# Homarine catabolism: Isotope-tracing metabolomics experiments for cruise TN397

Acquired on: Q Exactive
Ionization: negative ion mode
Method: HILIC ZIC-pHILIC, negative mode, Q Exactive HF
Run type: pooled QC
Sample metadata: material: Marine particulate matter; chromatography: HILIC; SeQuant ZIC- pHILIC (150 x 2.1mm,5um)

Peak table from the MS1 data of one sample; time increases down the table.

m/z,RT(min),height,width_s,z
115.0046,13.91,4.4e4,19,-
167.0567,13.91,4.0e4,13,-
93.0195,13.92,4.4e4,16,-
149.0347,13.92,4.0e4,24,-
61.0100,13.96,4.9e4,7,-
214.0806,13.97,7.5e4,8,-
125.0710,13.97,4.0e4,16,-
84.0443,13.99,4.8e4,22,-
228.0695,13.99,4.6e4,14,-
94.0286,14.00,1.2e5,107,-
84.0272,14.00,7.8e4,36,-
167.0567,14.00,4.6e4,22,-
149.0540,14.00,4.4e4,9,-
200.0573,14.00,4.3e4,14,-
96.0192,14.00,4.2e4,10,-
122.0348,14.02,4.8e5,45,-
133.0509,14.02,3.8e5,67,-
159.0668,14.02,2.9e5,66,-
147.0667,14.02,2.5e5,14,-
175.0618,14.02,2.5e5,12,-
96.0555,14.02,1.8e5,49,-
144.0557,14.02,1.7e5,83,-
189.0775,14.02,1.7e5,46,-
146.0714,14.02,1.6e5,31,-
177.0775,14.02,1.6e5,12,-
67.0289,14.02,1.6e5,45,-
190.9742,14.02,1.6e5,80,-
173.0461,14.02,1.3e5,15,-
134.0713,14.02,1.1e5,25,-
146.0350,14.02,1.1e5,13,-
135.0666,14.02,1.0e5,22,-
166.0614,14.02,9.8e4,12,-
101.0345,14.02,9.2e4,9,-
165.0773,14.02,8.4e4,12,-
117.0197,14.02,8.4e4,10,-
183.0669,14.02,8.2e4,7,-
164.0457,14.02,8.1e4,18,-
164.0820,14.02,7.8e4,6,-
158.0714,14.02,7.4e4,14,-
159.0301,14.02,7.4e4,12,-
117.0447,14.02,7.2e4,50,-
225.0891,14.02,7.0e4,11,-
196.0624,14.02,6.8e4,11,-
203.0932,14.02,6.5e4,31,-
176.0573,14.02,6.0e4,11,-
172.0703,14.02,5.4e4,14,-
115.0138,14.02,5.2e4,17,-
112.0141,14.02,5.2e4,29,-
205.0726,14.02,5.2e4,18,-
213.0886,14.02,5.1e4,8,-
66.0165,14.02,4.1e4,9,-
76.9868,14.03,3.0e5,8,-
125.0345,14.03,2.0e5,12,-
114.0185,14.03,1.6e5,109,-
76.0028,14.03,1.6e5,12,-
152.0456,14.03,1.2e5,13,-
138.0299,14.03,1.0e5,29,-
161.0824,14.03,9.2e4,24,-
80.0241,14.03,5.6e4,10,-
123.0301,14.03,5.3e4,5,-
93.0446,14.03,4.8e4,9,-
116.0342,14.03,4.6e4,31,-
154.0613,14.03,4.6e4,9,-
176.0458,14.03,4.1e4,15,-
61.0430,14.08,4.8e4,7,-
169.0511,14.08,4.5e4,31,-
122.0712,14.08,4.4e4,11,-
61.0275,14.13,5.8e4,6,-
97.9719,14.13,5.8e4,26,-
208.9495,14.13,4.7e4,9,-
147.0303,14.16,6.5e4,25,-
76.9901,14.17,3.2e5,126,-
61.0018,14.20,2.8e5,5,-
101.0232,14.23,1.2e5,24,-
200.9859,14.23,6.2e4,12,-
168.9804,14.25,1.1e5,11,-
191.9750,14.25,6.8e4,65,-
132.0193,14.25,5.4e4,19,-
150.9585,14.25,4.5e4,9,-
210.0591,14.26,8.6e4,22,-
71.0126,14.26,7.4e4,147,-
100.0028,14.26,6.6e4,48,-
157.0112,14.26,4.8e4,19,-
93.0276,14.26,4.1e4,6,-
124.0505,14.28,3.2e5,46,-
259.0225,14.28,7.7e4,18,-
117.0447,14.28,4.9e4,16,-
256.9465,14.28,4.5e4,23,-
215.0093,14.28,4.2e4,33,-
132.9833,14.30,4.5e5,115,-
171.0668,14.30,3.2e5,19,-
149.0459,14.30,1.8e5,18,-
150.0299,14.30,8.5e4,15,-
201.0777,14.30,8.1e4,23,-
79.0289,14.30,6.6e4,42,-
115.0137,14.30,5.5e4,13,-
137.0539,14.30,4.7e4,15,-
85.0031,14.30,4.3e4,9,-
223.0457,14.33,9.1e4,9,-
214.0803,14.33,8.2e4,24,-
61.0089,14.33,5.2e4,8,-
148.0619,14.33,4.3e4,10,-
206.9519,14.34,1.0e5,67,-
172.9761,14.34,8.1e4,111,-
188.0935,14.34,5.4e4,10,-
165.0407,14.34,5.1e4,5,-
211.0734,14.34,4.5e4,14,-
162.0664,14.36,2.3e5,18,-
186.0778,14.36,2.0e5,86,-
173.0825,14.36,1.4e5,11,-
135.0553,14.36,1.4e5,14,-
202.0729,14.36,9.7e4,17,-
228.0886,14.36,7.8e4,11,-
200.0936,14.36,7.8e4,17,-
191.0568,14.36,5.6e4,15,-
132.0386,14.36,5.0e4,10,-
229.0843,14.36,4.4e4,8,-
119.0603,14.37,8.2e4,13,-
204.0885,14.37,5.3e4,13,-
84.0443,14.37,4.7e4,11,-
135.0190,14.37,4.5e4,14,-
94.9559,14.37,4.1e4,9,-
122.0712,14.39,4.2e4,12,-
112.0141,14.40,5.4e4,9,-
207.0883,14.40,4.5e4,6,-
96.9588,14.42,4.5e5,6,-
148.9609,14.42,2.0e5,117,-
135.0301,14.42,8.5e4,32,-
94.0399,14.42,6.1e4,58,-
205.0725,14.42,4.2e4,13,-
76.9901,14.43,3.3e5,10,-
214.0808,14.43,8.2e4,8,-
75.9934,14.45,2.8e5,131,-
122.0349,14.50,4.6e5,4,-
134.0350,14.50,4.4e5,18,-
123.0553,14.50,4.2e5,131,-
111.0552,14.50,3.5e5,19,-
99.0188,14.50,3.1e5,103,-
72.0079,14.50,1.1e5,6,-
94.0035,14.50,1.1e5,3,-
129.0295,14.50,7.4e4,6,-
92.0494,14.51,1.5e5,79,-
73.0157,14.51,1.2e5,10,-
138.9367,14.53,4.2e5,5,-
118.9410,14.53,3.2e5,7,-
137.9398,14.53,2.6e5,4,-
115.0753,14.54,2.9e5,224,-
226.8922,14.57,3.9e5,6,-
390.8622,14.62,5.0e5,6,-
69.0082,14.62,3.4e5,8,-
65.9973,14.62,3.1e5,10,-
95.9510,14.63,4.8e5,18,-
88.0028,14.63,4.0e5,34,-
147.0667,14.65,4.8e5,7,-
61.1154,14.65,4.0e5,31,-
81.9519,14.66,3.9e5,10,-
226.8951,14.68,3.7e5,12,-
191.0127,14.71,4.5e5,7,-
107.0239,14.72,4.7e5,18,-
69.0082,14.72,3.9e5,10,-
87.0076,14.79,2.8e5,21,-
124.9539,14.79,2.7e5,9,-
118.9409,14.83,4.1e5,23,-
96.8698,14.83,2.9e5,5,-
91.0209,14.83,2.9e5,55,-
195.9309,14.83,2.4e5,9,-
97.0472,14.83,2.1e5,5,-
213.0728,14.83,2.1e5,8,-
100.9590,14.85,2.0e5,9,-
249.9766,14.88,4.2e5,32,-
97.0100,14.91,5.0e5,11,-
160.0507,14.91,2.0e5,8,-
138.9365,14.92,3.8e5,9,-
143.1068,14.92,2.0e5,64,-
154.9647,14.92,1.6e5,9,-
128.0343,14.92,1.1e5,12,-
113.0345,14.94,1.7e5,11,-
138.0663,14.96,3.7e5,6,-
67.0289,14.96,2.6e5,7,-
198.0781,14.96,2.0e5,9,-
177.0775,14.96,2.0e5,8,-
104.0243,14.96,1.2e5,12,-
165.0775,14.96,1.2e5,9,-
159.0668,14.97,4.3e5,9,-
65.9974,14.97,3.9e5,6,-
76.9688,14.97,1.7e5,99,-
166.0536,14.97,1.6e5,58,-
96.7122,15.00,1.3e5,6,-
191.0190,15.07,2.0e5,7,-
101.0596,15.07,1.9e5,31,-
61.0047,15.07,6.5e4,5,-
121.0590,15.07,6.2e4,19,-
199.0732,15.07,5.2e4,21,-
96.0444,15.08,6.2e4,8,-
129.0547,15.08,6.2e4,11,-
148.0620,15.08,5.2e4,6,-
226.8917,15.08,4.1e4,5,-
184.9756,15.10,1.4e5,6,-
123.0302,15.16,5.0e4,7,-
128.9670,15.21,2.2e5,15,-
61.0066,15.21,6.9e4,7,-
102.0185,15.21,5.0e4,23,-
108.0323,15.22,4.5e4,9,-
243.0999,15.22,4.4e4,10,-
162.0302,15.24,4.0e4,8,-
89.9902,15.25,4.3e4,8,-
208.9243,15.25,4.2e4,4,-
164.0458,15.27,1.4e5,10,-
176.9319,15.27,6.8e4,20,-
180.0772,15.27,5.2e4,6,-
170.0466,15.27,5.0e4,6,-
135.0191,15.27,4.6e4,12,-
97.9720,15.27,4.5e4,13,-
192.0774,15.27,4.1e4,4,-
121.0397,15.29,2.9e5,25,-
84.0191,15.29,2.3e5,10,-
200.0937,15.29,1.1e5,22,-
143.0353,15.29,7.1e4,10,-
85.0395,15.29,6.5e4,15,-
176.0458,15.29,6.3e4,20,-
80.0242,15.29,5.8e4,18,-
210.9079,15.29,5.6e4,29,-
159.0303,15.29,5.5e4,10,-
123.0301,15.29,5.1e4,7,-
211.0735,15.29,4.6e4,8,-
205.0726,15.29,4.1e4,6,-
193.0727,15.30,6.3e4,18,-
172.0509,15.32,5.5e4,17,-
115.0026,15.33,4.1e4,8,-
185.0462,15.33,4.1e4,8,-
103.9977,15.35,4.7e4,9,-
226.8928,15.35,4.1e4,12,-
61.0365,15.36,7.4e4,9,-
171.1384,15.36,4.0e4,12,-
61.0360,15.38,8.0e4,14,-
194.9302,15.39,9.3e4,31,-
157.0113,15.44,6.2e4,20,-
195.9307,15.44,4.4e4,7,-
213.0890,15.46,5.9e4,7,-
237.1242,15.46,4.0e4,10,-
61.0052,15.49,1.0e5,10,-
228.0696,15.49,4.8e4,28,-
127.0139,15.49,4.2e4,12,-
94.9559,15.49,4.2e4,38,-
68.0242,15.50,7.6e4,37,-
122.0237,15.50,4.3e4,15,-
136.0142,15.54,5.0e4,10,-
112.0504,15.54,4.5e4,13,-
124.0611,15.54,4.0e4,10,-
92.9587,15.55,9.3e4,106,-
94.0398,15.55,7.6e4,9,-
61.0091,15.55,4.9e4,10,-
196.9274,15.55,4.0e4,18,-
137.0710,15.57,5.2e4,16,-
80.0106,15.57,4.5e4,10,-
149.0824,15.57,4.3e4,11,-
227.0577,15.57,4.1e4,10,-
255.0999,15.58,4.3e4,9,-
99.0076,15.60,4.2e4,24,-
210.0591,15.62,1.3e5,27,-
214.0810,15.62,9.3e4,24,-
188.0936,15.62,5.8e4,8,-
123.0382,15.62,5.7e4,35,-
92.0324,15.63,1.4e5,41,-
203.0933,15.63,8.7e4,25,-
154.0614,15.63,8.6e4,4,-
93.0195,15.63,8.0e4,29,-
230.1047,15.63,6.4e4,37,-
172.0509,15.63,4.8e4,15,-
141.0295,15.65,5.4e4,10,-
61.0062,15.65,5.2e4,24,-
113.0233,15.65,5.0e4,16,-
128.0091,15.65,5.0e4,12,-
141.0659,15.66,4.0e4,22,-
175.0241,15.68,1.9e5,9,-
239.1050,15.68,4.5e4,13,-
61.0270,15.69,9.2e4,23,-
61.0174,15.71,4.0e5,13,-
132.0193,15.71,9.3e4,19,-
205.0727,15.71,7.4e4,33,-
103.0290,15.71,6.1e4,8,-
199.0619,15.71,6.0e4,11,-
92.0130,15.71,6.0e4,10,-
177.0410,15.71,5.5e4,6,-
207.0883,15.71,5.3e4,21,-
243.0999,15.71,5.1e4,25,-
122.0237,15.71,4.5e4,10,-
124.0636,15.71,4.2e4,8,-
170.0464,15.71,4.1e4,9,-
158.0544,15.71,4.0e4,9,-
61.0368,15.72,7.5e4,8,-
204.0886,15.72,6.9e4,14,-
108.0322,15.72,4.3e4,14,-
114.0549,15.72,4.0e4,28,-
61.0040,15.75,9.0e4,54,-
162.0301,15.75,7.6e4,34,-
234.8720,15.79,7.7e4,14,-
237.8708,15.79,7.6e4,21,-
237.1240,15.79,4.4e4,12,-
211.9118,15.79,4.3e4,12,-
226.8935,15.79,4.2e4,9,-
61.0010,15.80,4.6e5,15,-
61.0360,15.80,1.0e5,21,-
238.8699,15.80,6.7e4,23,-
164.0651,15.80,5.9e4,78,-
183.9510,15.80,4.9e4,7,-
185.0826,15.82,9.8e4,22,-
94.0399,15.82,9.2e4,28,-
149.0347,15.82,7.7e4,34,-
115.0502,15.82,7.2e4,59,-
135.0190,15.82,6.4e4,36,-
160.0701,15.82,6.3e4,30,-
205.1594,15.82,5.4e4,27,-
136.0142,15.82,5.1e4,21,-
165.0407,15.82,5.1e4,41,-
108.0192,15.83,3.9e5,44,-
116.0243,15.83,2.8e5,38,-
177.0775,15.83,2.4e5,37,-
172.0621,15.83,2.3e5,36,-
84.0191,15.83,2.2e5,39,-
114.0186,15.83,2.0e5,130,-
201.0777,15.83,1.1e5,42,-
210.0782,15.83,9.7e4,23,-
191.0932,15.83,9.7e4,59,-
146.0543,15.83,9.0e4,15,-
119.0352,15.83,7.9e4,24,-
123.0301,15.83,7.0e4,45,-
147.0555,15.83,6.4e4,40,-
124.0586,15.83,5.3e4,18,-
255.1001,15.83,4.7e4,10,-
151.0697,15.83,4.6e4,4,-
240.8708,15.85,9.8e4,14,-
84.0443,15.85,9.0e4,66,-
155.0354,15.85,7.8e4,16,-
108.0322,15.85,5.2e4,12,-
178.0727,15.85,5.0e4,15,-
127.0138,15.85,4.9e4,17,-
155.0453,15.85,4.6e4,8,-
126.0185,15.85,4.4e4,13,-
160.8919,15.85,4.2e4,7,-
174.0416,15.85,4.2e4,7,-
182.0464,15.87,5.2e4,15,-
127.0502,15.88,1.4e5,31,-
164.0822,15.88,1.2e5,11,-
169.0512,15.88,8.1e4,31,-
83.0320,15.88,5.8e4,28,-
162.8926,15.88,4.5e4,10,-
121.0396,15.90,3.4e5,28,-
73.0157,15.90,2.4e5,38,-
103.0290,15.90,5.3e4,21,-
146.0462,15.91,5.5e4,15,-
88.0393,15.91,4.8e4,18,-
141.0659,15.91,4.3e4,14,-
175.0618,15.93,3.6e5,30,-
89.0133,15.93,2.6e5,63,-
144.0558,15.93,2.4e5,31,-
76.0028,15.93,2.3e5,50,-
146.0714,15.93,2.2e5,36,-
146.0351,15.93,2.1e5,35,-
135.0553,15.93,1.7e5,32,-
135.0666,15.93,1.6e5,18,-
120.0192,15.93,1.5e5,21,-
174.0778,15.93,1.1e5,14,-
162.0777,15.93,1.1e5,23,-
112.0393,15.93,1.1e5,21,-
151.0616,15.93,1.0e5,19,-
117.0447,15.93,1.0e5,15,-
147.0303,15.93,9.2e4,14,-
126.0298,15.93,8.4e4,46,-
196.0624,15.93,8.2e4,32,-
69.0162,15.93,6.4e4,15,-
168.0771,15.93,5.2e4,11,-
139.0616,15.93,4.8e4,12,-
96.0317,15.93,4.5e4,20,-
187.0982,15.93,4.3e4,8,-
97.9720,15.93,4.1e4,18,-
149.0460,15.94,2.9e5,37,-
119.0240,15.94,2.7e5,18,-
161.0461,15.94,2.2e5,31,-
108.0556,15.94,2.1e5,31,-
152.0457,15.94,2.1e5,32,-
187.0620,15.94,2.1e5,18,-
173.0825,15.94,1.8e5,41,-
166.0614,15.94,1.7e5,45,-
173.0461,15.94,1.7e5,36,-
164.0457,15.94,1.4e5,37,-
119.0604,15.94,1.3e5,36,-
156.0558,15.94,1.3e5,17,-
161.0824,15.94,1.3e5,14,-
135.0302,15.94,1.2e5,25,-
188.0573,15.94,1.2e5,19,-
61.0270,15.94,8.9e4,14,-
176.0571,15.94,8.8e4,10,-
158.0352,15.94,8.3e4,17,-
176.0823,15.94,8.3e4,54,-
241.0842,15.94,7.1e4,20,-
237.0892,15.94,6.8e4,9,-
92.0130,15.94,6.7e4,10,-
199.0734,15.94,6.2e4,40,-
135.0383,15.94,5.9e4,40,-
